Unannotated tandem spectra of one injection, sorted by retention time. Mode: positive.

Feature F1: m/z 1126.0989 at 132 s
188.0479	45
203.1187	18
205.0737	100
310.0950	23
359.1045	20
359.1309	27
389.1455	17
405.2104	19
484.1942	23
490.1924	18
500.2568	17
510.1720	20
528.2178	19
545.1281	23
625.2368	19
631.2260	19
640.3286	18
649.1672	18
684.2585	19
763.2411	19
776.1852	22
922.0167	44

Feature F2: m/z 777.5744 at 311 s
173.1002	3
184.0488	9
186.0555	3
205.8310	3
216.0468	3
265.2548	3
271.1184	3
282.2646	9
285.2967	3
300.2774	4
306.2625	3
337.2623	100
338.2644	31
339.2752	4
365.1306	4
367.2370	3
437.1816	10
438.1902	3
478.2847	13
479.2941	3
480.2783	3
537.0358	3

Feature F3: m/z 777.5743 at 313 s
104.0699	10
124.9684	9
163.0584	11
184.0484	52
185.0536	25
197.1056	11
265.2450	9
337.2612	100
338.2623	29
361.2606	9
365.1191	20
437.1824	31
438.1865	11
439.0184	9
439.1851	9
478.2861	18
479.3070	15
491.1919	9
516.3034	9
578.3058	10
591.5292	9
610.3295	10

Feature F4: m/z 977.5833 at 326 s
184.0506	6
253.1153	4
313.2585	40
314.2613	10
339.2756	22
340.2783	10
393.2267	8
436.2718	16
437.2763	10
454.2858	100
455.2894	23
456.2881	10
476.2742	17
496.3320	6
497.3304	7
518.3185	6
519.3225	4
520.3257	6
521.3292	5
524.2906	8
525.2955	5
526.2769	4

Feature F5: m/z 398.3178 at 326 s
84.9910	21
109.0683	13
111.0837	9
116.0384	8
121.0671	8
123.0883	10
130.0313	9
144.0721	33
145.8874	9
178.1352	10
187.0923	10
219.1905	9
239.2180	15
281.2278	14
296.2784	100
297.2805	33
297.3249	8
337.1882	11
379.2906	9
380.3090	8
396.2206	10
398.3152	16

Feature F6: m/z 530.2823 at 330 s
86.0565	10
95.0480	8
101.1031	9
104.0726	18
112.0898	9
117.0424	10
124.9665	14
129.0716	9
135.0896	9
146.9539	31
161.1050	9
184.0498	100
184.0788	9
185.0534	17
248.2175	8
284.8468	8
294.9232	9
334.9468	10
339.2732	30
459.2431	12
460.2485	10
485.2515	15

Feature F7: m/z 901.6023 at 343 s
104.0714	28
120.0519	11
184.0488	32
198.1036	10
210.1176	11
310.2994	16
310.3439	11
388.0564	10
394.4818	11
397.1120	10
438.2897	100
439.2976	33
446.2933	13
464.3064	52
465.3071	21
508.2658	10
508.3666	19
511.2698	13
523.2498	11
530.3553	52
545.3374	11
685.8512	11

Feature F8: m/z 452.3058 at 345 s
83.0477	4
84.0417	3
98.0580	4
116.9586	4
135.0490	4
135.0837	4
154.0808	3
154.9833	13
207.0917	3
243.0980	5
250.1761	3
280.2841	100
281.2865	45
281.3249	6
282.2950	4
298.2945	33
299.3051	10
300.3184	5
310.1721	4
378.2624	5
434.2866	6
452.3055	7

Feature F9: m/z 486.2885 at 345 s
86.0558	12
95.0507	13
105.0759	24
113.9354	15
123.0884	17
125.9708	14
166.0785	12
173.0010	12
176.9668	57
183.1241	18
184.0520	47
201.0640	13
217.0471	13
220.0510	13
247.0382	12
313.2585	30
340.2435	14
363.2753	13
425.2508	15
443.2433	100
444.2521	51
445.2555	17

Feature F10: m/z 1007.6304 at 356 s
104.0707	3
106.0190	5
184.0488	10
185.0522	3
341.2929	32
342.2954	9
421.2584	3
422.2682	3
464.3088	24
465.3112	4
466.3147	3
482.3173	100
483.3202	43
484.3231	10
485.3202	3
504.2961	7
522.3538	6
524.3638	22
525.3658	11
526.2888	21
526.3787	3
527.2941	4

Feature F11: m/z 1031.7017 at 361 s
104.0717	12
184.0506	13
184.0726	4
430.4885	5
464.3799	5
471.5056	5
482.3078	5
508.3247	7
509.3736	4
524.3641	100
524.4263	5
525.3687	36
526.2881	6
526.3729	11
546.3442	53
547.3492	11
548.3546	7
550.3749	12
551.3750	5
681.4852	5
728.5266	6
768.5729	5

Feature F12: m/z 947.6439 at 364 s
198.0309	14
216.0645	11
220.9190	11
310.3038	13
341.2923	44
342.2961	15
421.2496	11
448.3092	15
449.3129	11
464.3087	20
465.3104	12
466.3218	77
466.4004	14
467.3225	42
468.3355	15
482.3196	100
482.3860	12
483.3222	32
483.3813	11
488.3074	18
572.3600	15
755.5121	13

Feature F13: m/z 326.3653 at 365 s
65.0519	8
66.0714	12
83.0098	7
83.8909	8
114.1309	13
115.0185	8
137.0252	9
185.8140	14
186.1982	67
187.2010	26
212.9110	10
221.0995	9
229.0783	7
241.1062	8
268.7671	10
278.7534	8
282.1260	12
283.2926	10
287.3037	9
295.9046	8
307.1339	10
326.3643	100

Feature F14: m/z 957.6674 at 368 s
146.0679	4
154.9883	4
172.9971	5
184.0513	5
277.2740	5
320.3112	4
338.3287	8
375.2562	4
425.2964	4
448.3139	4
466.3212	64
467.3250	32
468.3347	8
474.3196	7
488.3012	7
489.3131	4
492.3380	100
493.3415	21
494.3517	9
510.3839	4
530.3636	4
532.3708	4

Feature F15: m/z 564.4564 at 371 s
44.9921	9
129.0287	8
166.8916	9
175.0941	9
181.0287	9
220.1600	9
230.1654	8
265.1414	10
270.2644	57
271.2666	13
288.2675	14
298.2512	8
310.2958	14
311.3025	10
321.1902	26
365.1308	8
385.3545	9
502.2729	7
508.2159	7
546.4370	8
562.3659	8
564.4548	100

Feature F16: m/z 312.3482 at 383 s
84.0439	7
105.0034	9
109.0643	8
112.0268	9
123.0466	5
149.0349	12
151.0846	9
152.0834	6
163.0865	9
172.0529	6
187.0736	6
228.1012	6
230.1205	7
231.1199	7
239.0944	6
241.0906	9
252.1329	7
268.2945	8
282.2494	7
296.1404	6
298.3512	6
312.3475	100

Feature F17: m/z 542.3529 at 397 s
89.0219	13
103.0623	7
141.0659	7
155.0773	8
161.1020	9
176.9681	36
180.0967	8
213.0918	12
226.2016	7
276.0349	7
283.2591	10
298.2954	20
299.3001	13
363.2801	7
376.4047	7
419.3436	11
478.3684	7
499.3090	100
500.3132	31
501.3313	20
540.4536	12
542.3516	11

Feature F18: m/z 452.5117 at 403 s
83.0442	9
103.9829	9
121.0738	9
139.0857	7
148.9984	16
151.0040	9
176.0453	9
185.1262	8
192.0832	9
205.0988	10
210.0428	9
210.0889	9
214.2504	9
226.2464	7
228.2618	11
256.2411	7
256.2854	7
387.1368	7
415.0748	7
439.5025	8
441.9148	9
452.5114	100

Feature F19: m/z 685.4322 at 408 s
184.0497	27
199.0352	5
205.0661	5
220.0767	3
266.0867	10
301.2060	3
308.1406	6
325.1451	4
339.2729	5
367.3122	3
368.2832	3
371.2114	3
494.5685	3
496.2610	5
497.2665	3
552.3115	6
603.4308	3
608.3967	4
609.4659	3
665.5125	3
683.3917	3
685.4325	100

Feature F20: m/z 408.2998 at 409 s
90.9366	12
93.9902	24
95.0036	12
108.0121	11
123.0356	11
136.0377	11
136.0586	12
137.0455	12
150.0600	15
163.1171	11
178.0984	25
179.1003	21
192.1154	13
195.0958	13
206.1322	20
211.0962	12
221.1487	21
236.1396	16
250.1601	100
251.1676	30
283.2491	36
361.2670	13

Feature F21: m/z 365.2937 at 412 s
83.0498	41
86.1152	29
95.0540	34
97.9393	42
105.0341	43
113.0164	49
120.9953	39
121.0303	41
142.0920	44
148.9982	49
167.1287	47
204.0244	43
250.2366	30
250.9164	32
256.2461	30
263.0682	33
280.2795	30
284.2759	31
333.3129	31
348.2784	36
348.3638	31
365.2953	100

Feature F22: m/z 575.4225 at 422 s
109.0311	12
109.0644	12
120.0521	11
133.0579	11
147.0091	12
188.1222	11
211.1884	14
223.0847	12
262.2429	12
271.2101	11
351.1630	24
362.4243	12
376.3546	12
377.3349	11
425.3156	12
463.2958	79
464.3008	27
467.3539	16
475.3648	18
534.4435	15
573.4269	98
575.4232	100

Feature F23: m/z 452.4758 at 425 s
115.0249	4
187.8114	4
200.1803	16
214.2418	4
227.1535	4
228.2118	13
228.2484	4
229.2057	6
229.2247	5
240.2457	9
242.2684	4
245.2514	4
256.2475	4
256.2856	4
258.2531	7
282.2997	4
284.2768	5
286.3097	4
306.3053	4
405.3033	4
408.4492	4
452.4734	100

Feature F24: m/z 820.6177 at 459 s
77.0346	6
83.0115	5
84.0093	5
98.9533	5
120.0520	5
146.9554	10
167.0126	5
184.0498	100
185.0544	13
227.1564	6
238.8977	6
265.2649	5
322.0056	5
391.1841	5
395.2998	5
457.3043	5
481.0939	5
548.3967	5
742.5259	5
762.5443	6
817.5812	7
820.6205	5

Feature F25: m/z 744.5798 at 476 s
85.0626	13
110.0385	11
123.0158	15
124.9678	12
129.0720	11
145.0317	11
172.0479	25
184.0484	100
225.1414	12
226.0253	15
231.0718	12
245.0553	14
368.2305	12
386.1989	16
514.8175	13
519.8864	13
587.6065	12
595.8029	11
625.7602	12
630.7579	11
635.2794	11
669.1085	12

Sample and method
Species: Homo sapiens
Mass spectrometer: maXis
Preparation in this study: Sputum thawed, extracted with ethyl acetate/methanol or ethanol, diluted in methanol with ampicillin standard; UPLC Kinetex C18 column, 0.1% formic acid water/acetonitrile gradient, Bruker maXis impact qTOF.
Study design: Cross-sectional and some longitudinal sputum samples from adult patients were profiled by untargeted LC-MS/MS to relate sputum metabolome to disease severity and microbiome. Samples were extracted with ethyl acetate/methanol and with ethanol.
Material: sputum
Method: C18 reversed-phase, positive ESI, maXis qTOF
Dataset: Cross Sectional CF Sputum Samples
